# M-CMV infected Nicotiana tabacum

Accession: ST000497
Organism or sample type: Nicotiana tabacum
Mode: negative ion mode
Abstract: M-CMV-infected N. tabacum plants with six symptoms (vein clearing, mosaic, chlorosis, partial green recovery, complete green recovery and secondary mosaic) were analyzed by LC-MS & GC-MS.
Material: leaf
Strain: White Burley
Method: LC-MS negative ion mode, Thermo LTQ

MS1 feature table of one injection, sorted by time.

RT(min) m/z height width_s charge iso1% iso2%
5.80 136.1 2.6e3 2 - - -
5.80 696.5 2.6e3 7 - - -
5.80 280.7 2.2e3 4 - - -
5.80 391.3 1.6e3 10 - - -
5.80 410.6 1.1e3 6 - - -
5.81 680.1 3.2e3 6 - - -
5.81 314.3 3.2e3 5 - - -
5.81 464.2 2.9e3 5 - - -
5.81 350.5 1.4e3 2 - - -
5.81 753.6 1.2e3 7 - - -
5.81 424.6 2.6e3 3 - - -
5.81 610.5 2.0e3 5 - - -
5.81 904.8 2.0e3 3 - - -
5.81 197.2 1.7e3 6 - - -
5.81 935.6 1.6e3 12 - - -
5.81 575.6 9.8e2 3 - - -
5.82 629.1 4.7e3 3 - - -
5.82 710.6 4.4e3 4 1 48 -
5.82 568.0 3.6e3 3 - - -
5.82 729.3 3.5e3 3 - - -
5.82 800.7 3.3e3 3 1 52 -
5.82 666.8 3.2e3 10 - - -
5.82 301.1 2.6e3 3 - - -
5.82 381.3 2.3e3 3 - - -
5.82 395.0 2.2e3 4 - - -
5.82 705.8 2.0e3 3 - - -
5.82 534.8 2.0e3 12 - - -
5.83 372.6 4.5e3 7 - - -
5.83 640.7 3.6e3 4 - - -
5.83 688.0 3.1e3 6 - - -
5.83 182.2 2.5e3 13 - - -
5.83 616.4 2.4e3 3 - - -
5.83 776.0 2.3e3 3 - - -
5.83 778.7 2.2e3 6 1 55 -
5.83 371.3 1.9e3 7 - - -
5.83 553.4 1.9e3 11 - - -
5.83 657.5 1.8e3 11 - - -
5.83 941.2 1.6e3 5 - - -
5.83 929.8 1.4e3 7 - - -
5.83 609.5 1.3e3 3 - - -
5.83 303.4 1.1e3 6 - - -
5.83 687.0 3.1e3 5 - - -
5.83 611.2 2.7e3 6 - - -
5.83 682.7 2.6e3 3 - - -
5.83 842.5 2.1e3 3 - - -
5.83 757.7 1.5e3 5 - - -
5.83 952.2 1.4e3 6 - - -
5.83 527.6 8.9e2 6 - - -
5.84 955.9 2.9e3 8 1 94 -
5.84 467.5 2.1e3 3 - - -
5.84 223.2 2.0e3 3 - - -
5.84 932.3 1.7e3 3 - - -
5.84 225.2 1.5e3 26 - - -
5.84 235.3 1.3e3 13 - - -
5.84 209.2 1.2e3 14 - - -
5.84 768.7 8.9e2 3 - - -
5.85 703.0 5.4e3 3 1 38 -
5.85 876.7 5.2e3 7 - - -
5.85 505.6 5.0e3 16 - - -
5.85 431.5 4.4e3 3 - - -
5.85 694.1 3.5e3 5 - - -
5.85 802.7 3.1e3 4 - - -
5.85 658.7 3.1e3 6 - - -
5.85 803.8 3.1e3 3 - - -
5.85 863.0 2.8e3 3 - - -
5.85 652.9 2.6e3 6 - - -
5.85 672.0 2.5e3 4 - - -
5.85 591.7 2.4e3 6 - - -
5.85 697.5 2.4e3 3 - - -
5.85 627.9 1.9e3 3 - - -
5.85 906.2 1.8e3 4 1 58 -
5.85 824.4 1.4e3 7 - - -
5.85 853.9 1.1e3 3 - - -
5.85 933.7 9.7e2 5 - - -
5.86 666.2 5.0e3 15 - - -
5.86 663.8 5.0e3 3 - - -
5.86 679.0 4.8e3 12 - - -
5.86 375.3 4.5e3 5 - - -
5.86 655.7 4.5e3 5 - - -
5.86 680.0 4.2e3 4 - - -
5.86 916.8 3.8e3 3 1 54 -
5.86 653.6 3.5e3 5 - - -
5.86 545.6 3.5e3 4 - - -
5.86 701.8 3.2e3 5 - - -
5.86 508.5 2.2e3 2 - - -
5.86 952.9 1.8e3 4 - - -
5.86 435.5 1.6e3 7 - - -
5.86 738.5 1.5e3 3 - - -
5.86 270.4 1.3e3 8 - - -
5.86 950.6 1.3e3 4 - - -
5.86 191.1 1.3e3 16 - - -
5.86 891.8 1.2e3 3 - - -
5.86 398.0 4.2e3 8 - - -
5.86 374.6 4.1e3 4 - - -
5.86 353.5 3.7e3 3 - - -
5.86 820.6 2.6e3 3 - - -
5.86 395.3 2.0e3 11 - - -
5.86 349.4 2.0e3 3 - - -
5.86 867.9 1.8e3 6 - - -
5.86 312.6 1.6e3 4 - - -
5.86 249.3 1.4e3 22 - - -
5.86 154.2 1.4e3 3 - - -
5.86 416.2 1.3e3 3 - - -
5.86 961.9 9.5e2 6 - - -
5.87 476.6 3.4e3 10 - - -
5.87 395.6 3.2e3 6 - - -
5.87 705.4 3.0e3 3 - - -
5.87 687.5 2.6e3 3 - - -
5.87 729.7 2.5e3 5 - - -
5.87 535.4 2.1e3 5 - - -
5.87 776.7 2.0e3 9 - - -
5.87 370.7 1.3e3 5 - - -
5.87 764.8 1.1e3 3 - - -
5.87 422.5 9.8e2 4 - - -
5.87 548.8 8.6e2 8 - - -
5.88 689.6 3.7e3 5 1 50 -
5.88 180.1 3.4e3 34 - - -
5.88 691.7 2.9e3 11 - - -
5.88 309.5 2.9e3 4 - - -
5.88 693.4 2.6e3 6 - - -
5.88 890.3 2.4e3 22 - - -
5.88 803.6 2.2e3 3 1 73 -
5.88 827.9 1.9e3 5 - - -
5.88 485.5 1.8e3 4 - - -
5.88 726.8 1.7e3 5 - - -
5.88 414.7 1.7e3 6 - - -
5.88 578.6 1.5e3 3 - - -
5.88 624.8 1.3e3 9 - - -
5.88 969.6 1.3e3 4 - - -
5.88 351.4 1.2e3 5 - - -
5.88 413.3 1.1e3 3 - - -
5.88 342.6 1.1e3 3 - - -
5.88 170.1 9.7e2 4 - - -
5.88 843.7 5.4e3 14 - - -
5.88 788.9 4.9e3 4 - - -
5.88 678.0 4.0e3 10 - - -
5.88 397.2 3.9e3 10 - - -
5.88 787.8 3.0e3 5 - - -
5.88 939.5 2.3e3 2 - - -
5.88 708.0 2.1e3 7 - - -
5.88 160.2 2.0e3 9 - - -
5.88 850.4 2.0e3 11 - - -
5.88 465.5 2.0e3 3 - - -
5.88 777.6 1.7e3 4 - - -
5.88 291.4 1.7e3 14 - - -
5.88 767.6 1.7e3 9 - - -
5.88 617.7 1.5e3 8 - - -
5.88 828.5 1.5e3 3 - - -
5.88 237.2 7.6e2 8 - - -
5.89 634.1 4.3e3 10 - - -
5.89 695.1 3.8e3 6 - - -
5.89 954.8 2.7e3 3 - - -
5.89 855.5 1.8e3 8 - - -
5.89 587.7 1.7e3 7 1 48 -
5.89 625.8 1.4e3 4 - - -
5.89 496.6 1.3e3 3 - - -
5.90 681.5 4.9e3 5 1 65 -
5.90 654.8 4.0e3 12 - - -
5.90 639.8 3.4e3 3 - - -
5.90 393.9 2.3e3 10 - - -
5.90 699.7 1.9e3 6 - - -
5.90 723.8 1.7e3 6 - - -
5.90 901.5 1.4e3 3 - - -
5.90 958.0 1.3e3 2 - - -
5.90 781.4 1.2e3 3 - - -
5.90 486.5 8.3e2 6 - - -
5.91 392.3 3.8e3 8 - - -
5.91 228.5 3.2e3 5 - - -
5.91 462.6 2.3e3 5 - - -
5.91 425.6 1.9e3 10 - - -
5.91 870.1 1.9e3 9 - - -
5.91 892.8 1.3e3 3 - - -
5.91 493.6 1.1e3 11 - - -
5.91 794.6 9.6e2 4 - - -
5.91 372.7 4.9e3 9 - - -
5.91 829.0 3.3e3 3 - - -
5.91 743.6 3.2e3 8 - - -
5.91 678.5 2.7e3 3 - - -
5.91 702.6 2.6e3 4 - - -
5.91 811.7 1.9e3 5 - - -
5.91 902.5 1.6e3 3 - - -
5.91 971.8 1.6e3 23 - - -
5.91 382.8 1.6e3 8 - - -
5.91 724.7 1.5e3 4 - - -
5.91 509.7 9.9e2 5 - - -
5.92 555.6 5.1e3 3 - - -
5.92 680.4 3.8e3 4 - - -
5.92 369.4 3.5e3 3 - - -
5.92 829.6 2.4e3 7 - - -
5.92 809.6 2.2e3 14 - - -
5.92 787.4 1.8e3 4 - - -
5.92 411.7 1.7e3 6 - - -
5.92 708.9 1.5e3 4 - - -
5.92 594.5 1.3e3 3 - - -
5.92 386.8 1.3e3 3 - - -
5.92 195.1 9.1e2 7 - - -
5.93 358.3 2.6e3 13 - - -
5.93 687.8 1.8e3 3 - - -
5.93 132.3 1.8e3 8 - - -
5.93 215.2 1.7e3 8 - - -
